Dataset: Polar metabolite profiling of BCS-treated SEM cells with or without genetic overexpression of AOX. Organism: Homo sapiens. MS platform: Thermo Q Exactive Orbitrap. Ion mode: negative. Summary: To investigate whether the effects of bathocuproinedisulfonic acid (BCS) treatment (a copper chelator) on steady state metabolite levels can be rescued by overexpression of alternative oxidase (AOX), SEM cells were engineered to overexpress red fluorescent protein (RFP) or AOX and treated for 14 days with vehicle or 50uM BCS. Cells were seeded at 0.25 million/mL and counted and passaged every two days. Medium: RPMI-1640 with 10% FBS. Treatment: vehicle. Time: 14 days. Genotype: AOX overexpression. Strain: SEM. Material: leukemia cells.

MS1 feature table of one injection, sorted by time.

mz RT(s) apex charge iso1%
464.992 158 8.5e4 - -
151.001 158 7.0e4 - -
115.003 158 6.5e4 - -
243.160 158 5.1e4 - -
148.945 160 1.5e5 - -
112.988 160 7.6e4 - -
122.033 160 7.5e4 - -
373.064 160 5.8e4 - -
227.165 160 5.5e4 - -
178.985 161 3.7e5 - -
371.060 161 2.2e5 - -
74.991 161 2.0e5 - -
262.974 161 1.2e5 - -
173.045 161 9.1e4 - -
114.020 161 7.6e4 - -
172.142 161 6.0e4 - -
151.001 163 1.0e5 - -
111.020 163 6.2e4 - -
243.179 163 5.4e4 - -
136.077 163 4.9e4 - -
83.014 164 2.3e5 - -
171.066 164 2.1e5 - -
179.058 164 1.2e5 - -
135.971 164 1.1e5 - -
149.045 164 8.8e4 - -
170.991 164 8.1e4 - -
161.046 164 8.0e4 - -
850.614 164 7.1e4 - -
118.030 164 6.0e4 - -
221.082 164 5.9e4 - -
230.986 164 5.1e4 - -
109.040 164 5.1e4 - -
192.067 166 1.9e5 - -
95.980 166 1.4e5 - -
434.070 166 1.0e5 1 13
306.965 166 9.4e4 - -
93.001 166 9.3e4 - -
155.108 166 8.3e4 - -
284.956 166 7.2e4 - -
126.905 166 6.9e4 - -
113.036 166 6.6e4 - -
227.129 166 6.5e4 - -
424.963 166 5.1e4 - -
222.894 166 4.9e4 - -
261.937 167 9.8e5 1 9
126.012 167 9.0e5 1 8
440.954 167 1.4e5 - -
200.002 167 8.9e4 - -
413.942 167 8.5e4 - -
389.986 167 8.3e4 - -
139.994 167 7.8e4 - -
125.061 167 7.6e4 - -
141.056 167 6.9e4 - -
92.025 167 6.8e4 - -
151.998 167 6.7e4 - -
167.038 167 6.3e4 - -
351.965 167 5.5e4 - -
112.999 167 5.0e4 - -
549.950 168 1.3e5 - -
179.992 169 4.3e5 - -
484.927 169 1.6e5 1 27
372.065 169 9.0e4 - -
310.003 169 7.5e4 - -
143.035 169 7.0e4 - -
251.165 169 6.8e4 - -
218.985 169 6.7e4 - -
211.098 169 6.6e4 - -
170.028 169 6.4e4 - -
462.994 169 5.3e4 - -
132.987 169 5.3e4 - -
111.045 169 5.3e4 - -
121.998 170 6.6e4 - -
241.119 170 6.4e4 - -
550.953 170 5.6e4 - -
526.917 170 5.2e4 - -
500.920 171 1.0e5 - -
178.984 172 5.5e5 - -
122.995 172 4.8e5 - -
133.017 172 8.6e4 - -
429.023 172 7.8e4 - -
422.943 172 5.8e4 - -
351.965 172 5.2e4 - -
179.989 173 3.8e5 - -
148.988 173 3.4e5 - -
449.970 173 2.9e5 - -
88.004 173 1.2e5 - -
200.174 173 1.0e5 - -
117.056 173 9.6e4 - -
112.988 173 7.8e4 - -
151.000 173 7.4e4 - -
213.150 173 6.1e4 - -
239.140 173 6.0e4 - -
224.978 175 9.1e5 - -
165.992 175 5.6e5 - -
122.007 175 5.2e5 1 10
178.999 175 4.1e5 - -
148.999 175 3.0e5 - -
133.994 175 2.8e5 - -
179.003 175 2.3e5 - -
714.927 175 1.8e5 - -
222.971 175 1.8e5 - -
179.059 175 1.6e5 - -
750.549 175 1.4e5 - -
149.002 175 1.3e5 - -
159.066 175 1.2e5 - -
192.012 175 8.9e4 - -
103.040 175 7.6e4 - -
96.999 175 7.1e4 - -
468.953 176 1.1e6 1 18
207.995 176 2.2e5 - -
148.945 176 1.6e5 - -
157.051 176 1.5e5 - -
442.932 176 1.4e5 - -
178.051 176 8.0e4 - -
89.027 176 7.7e4 - -
211.098 176 7.5e4 - -
116.014 176 7.2e4 - -
125.097 176 5.9e4 - -
524.948 176 5.3e4 - -
179.000 178 6.0e5 - -
149.000 178 3.5e5 - -
190.054 178 2.8e5 - -
135.002 178 1.8e5 - -
123.986 178 1.7e5 - -
250.144 178 1.2e5 - -
194.987 178 8.1e4 - -
113.024 178 7.6e4 - -
223.134 178 7.3e4 - -
102.056 178 5.7e4 - -
145.123 178 5.5e4 - -
135.945 179 2.2e5 - -
137.036 179 1.6e5 - -
123.902 179 1.3e5 - -
123.008 179 1.1e5 - -
133.087 179 9.7e4 - -
311.915 179 8.0e4 - -
100.040 179 7.8e4 - -
173.018 179 7.7e4 - -
533.992 181 1.1e5 1 30
170.991 181 9.6e4 - -
225.981 181 9.3e4 - -
297.244 181 8.0e4 - -
143.035 181 6.7e4 - -
371.017 181 6.4e4 1 14
86.025 181 5.9e4 - -
446.907 182 6.9e4 - -
446.920 182 6.4e4 - -
366.970 182 5.6e5 - -
353.049 182 5.3e5 - -
166.985 182 3.5e5 - -
149.994 182 3.1e5 - -
151.001 182 1.3e5 - -
149.003 182 1.3e5 - -
179.005 182 1.2e5 - -
114.936 182 8.7e4 - -
173.118 182 7.0e4 - -
155.108 182 6.9e4 - -
223.070 182 5.6e4 - -
397.947 184 2.8e5 - -
128.035 184 1.8e5 - -
224.986 184 1.6e5 - -
114.019 184 8.2e4 - -
179.976 184 8.0e4 - -
137.941 184 7.6e4 - -
416.011 184 5.9e4 - -
221.155 184 5.6e4 - -
462.994 184 5.4e4 - -
154.963 185 8.1e5 - -
178.984 185 5.3e5 - -
407.002 185 3.0e5 1 26
179.055 185 2.2e5 - -
149.042 185 1.4e5 - -
180.999 185 1.2e5 - -
115.004 185 7.5e4 - -
153.092 185 7.0e4 - -
220.147 185 6.5e4 - -
187.061 185 6.2e4 - -
450.970 185 5.2e4 - -
480.891 187 1.6e5 - -
130.017 187 1.2e5 - -
354.053 187 1.1e5 - -
742.955 187 1.1e5 - -
348.978 187 1.0e5 2 32
521.992 187 8.5e4 - -
163.985 187 7.4e4 - -
346.980 187 6.9e4 - -
154.087 187 6.9e4 - -
161.036 187 5.7e4 - -
311.295 187 5.1e4 - -
415.007 188 1.8e5 - -
179.058 188 1.4e5 - -
93.019 188 9.2e4 - -
127.040 188 7.8e4 - -
192.012 188 7.2e4 - -
169.123 188 6.8e4 - -
121.041 188 6.5e4 - -
229.145 188 5.5e4 - -
399.943 188 5.2e4 - -
218.985 188 5.0e4 - -
115.076 190 8.8e5 - -
178.929 190 2.2e5 - -
148.946 190 1.4e5 - -
100.986 190 8.7e4 - -
213.150 190 7.8e4 - -
227.129 190 7.8e4 - -
96.999 190 7.3e4 - -
239.140 190 5.9e4 - -
167.038 190 5.8e4 - -
139.994 190 5.5e4 - -
182.988 190 5.3e4 - -
153.992 191 2.3e5 - -
223.980 191 1.5e5 - -
118.041 191 1.0e5 - -
151.998 191 6.9e4 - -
182.010 191 6.3e4 - -
224.028 191 5.9e4 - -
243.160 191 5.5e4 - -
149.002 193 1.2e5 - -
238.127 193 5.8e4 - -
672.910 194 9.9e4 - -
694.894 194 7.4e4 - -
186.114 194 2.8e5 - -
185.112 194 1.3e5 - -
149.009 194 1.2e5 - -
151.001 194 1.1e5 - -
236.105 194 9.3e4 - -
226.181 194 8.1e4 - -
228.205 194 6.4e4 - -
211.134 194 6.4e4 - -
229.986 194 5.4e4 - -
238.072 196 6.4e4 - -
490.881 196 7.6e5 1 22
378.988 196 5.6e5 - -
204.981 196 2.3e5 - -
179.003 196 2.0e5 - -
151.005 196 1.6e5 - -
121.983 196 1.3e5 - -
96.977 196 1.1e5 - -
288.015 196 6.0e4 - -
414.960 196 5.0e4 - -
396.998 197 1.0e6 - -
290.979 197 3.7e5 1 27
114.968 197 2.9e5 - -
400.949 197 1.2e5 - -
154.087 197 8.3e4 - -
275.013 197 6.5e4 - -
257.030 197 6.1e4 - -
431.030 197 5.8e4 - -
450.916 197 5.6e4 - -
458.842 199 9.0e4 - -
379.991 199 1.1e5 - -
287.997 199 1.0e5 - -
170.028 199 8.4e4 - -
229.144 199 6.1e4 - -
277.975 199 5.2e4 - -
167.994 200 4.5e5 - -
379.007 200 2.4e5 - -
299.044 200 1.1e5 - -
116.080 200 9.3e4 - -
225.981 200 9.0e4 - -
393.988 200 6.6e4 - -
372.066 200 5.1e4 - -
322.981 202 1.7e5 - -
404.930 202 1.4e5 - -
458.857 202 7.3e4 - -
170.009 202 6.7e5 - -
135.030 202 5.9e5 - -
178.984 202 4.6e5 - -
383.966 202 2.8e5 - -
398.002 202 2.4e5 - -
153.988 202 1.6e5 - -
122.025 202 1.6e5 - -
148.946 202 1.3e5 - -
186.965 202 1.3e5 - -
135.971 202 1.2e5 - -
96.970 202 1.1e5 - -
584.910 202 9.9e4 - -
392.986 203 1.9e5 - -
151.963 203 6.7e5 - -
552.934 203 3.9e5 1 19
161.009 203 2.8e5 - -
85.029 203 2.1e5 - -
71.014 203 1.7e5 - -
265.164 203 5.8e4 - -
191.020 205 2.5e5 - -
179.003 205 2.0e5 - -
190.970 205 1.7e5 - -
426.693 205 1.4e5 - -
88.004 205 1.0e5 - -
138.990 205 9.6e4 - -
274.984 206 7.9e5 - -
461.907 206 5.6e5 - -
122.007 206 4.8e5 - -
448.920 206 3.3e5 1 24
886.859 206 3.0e5 - -
179.056 206 2.1e5 - -
153.987 206 2.1e5 - -
878.866 206 1.8e5 - -
98.025 206 1.4e5 - -
908.840 206 1.2e5 - -
262.962 206 7.2e4 - -
152.983 208 2.7e5 - -
106.995 208 2.1e5 - -
187.948 208 1.2e5 - -
269.212 208 9.6e4 - -
224.986 208 8.0e4 - -
368.974 208 6.4e4 - -
371.066 209 1.8e5 - -
458.976 209 9.6e4 - -
341.957 209 6.5e4 - -
281.248 209 6.7e5 - -
212.965 209 3.1e5 - -
149.001 209 3.0e5 - -
279.233 209 2.7e5 - -
167.958 209 1.8e5 - -
169.008 209 1.8e5 - -
171.961 209 1.4e5 - -
173.082 209 1.3e5 - -
239.140 209 9.3e4 - -
464.991 209 8.4e4 - -
428.000 210 1.2e5 - -
165.041 211 9.1e5 - -
876.869 211 4.7e5 1 48
186.965 211 2.8e5 - -
121.983 211 1.7e5 - -
298.048 211 1.5e5 - -
149.991 211 1.5e5 - -
249.170 211 1.5e5 - -
269.248 211 1.2e5 - -
263.955 211 9.5e4 - -
427.172 212 3.3e5 - -
108.994 212 1.7e5 - -
366.978 213 6.1e5 - -
426.891 213 6.0e5 - -
294.960 214 1.1e6 1 12
139.989 214 5.5e5 - -
153.988 214 4.6e5 - -
122.994 214 4.1e5 - -
426.976 214 4.0e5 - -
94.996 214 3.6e5 - -
106.736 214 3.4e5 - -
427.016 215 2.6e5 - -
426.961 215 5.5e5 - -
844.898 215 4.9e5 - -
367.971 215 4.1e5 - -
187.960 215 3.5e5 - -
145.051 215 2.5e5 - -
109.987 215 1.9e5 - -
178.927 215 1.6e5 - -
106.996 217 3.6e5 - -
426.698 217 3.3e5 - -
87.009 217 2.7e5 - -
462.901 217 2.4e5 - -
151.993 217 1.9e5 - -
172.954 217 1.9e5 - -
248.080 217 1.4e5 - -
426.998 218 7.7e5 - -
426.985 218 6.4e5 - -
111.009 218 7.0e5 - -
141.955 218 4.8e5 - -
144.959 218 3.5e5 - -
231.954 218 3.0e5 - -
92.014 218 2.9e5 - -
414.919 218 2.2e5 - -
335.947 218 2.1e5 - -
110.025 218 1.7e5 - -
294.179 218 1.5e5 - -
151.963 220 1.1e6 - -
153.007 220 9.1e5 - -
261.958 220 8.3e5 - -
128.964 220 8.0e5 - -
229.954 220 6.1e5 - -
260.923 220 5.6e5 - -
216.933 220 5.2e5 - -
168.966 220 4.3e5 - -
220.019 220 4.2e5 - -
383.950 220 3.5e5 - -
237.124 220 3.0e5 - -
268.046 220 2.6e5 - -
73.029 220 2.5e5 - -
99.009 221 5.2e5 - -
395.050 222 3.0e5 - -
101.024 223 6.6e5 - -
416.947 223 6.5e5 - -
156.966 223 6.2e5 - -
290.957 223 4.5e5 - -
230.962 223 2.2e5 - -
197.977 224 3.5e5 - -
225.997 225 4.3e5 - -
108.003 225 4.0e5 - -
235.977 225 3.7e5 - -
167.988 227 6.7e5 - -
120.009 227 5.3e5 - -
127.971 227 4.2e5 - -
189.992 227 3.5e5 - -
136.004 228 9.3e5 - -
212.984 228 6.9e5 - -
87.996 230 7.7e5 - -
278.983 230 4.5e5 - -
307.129 230 3.7e5 - -
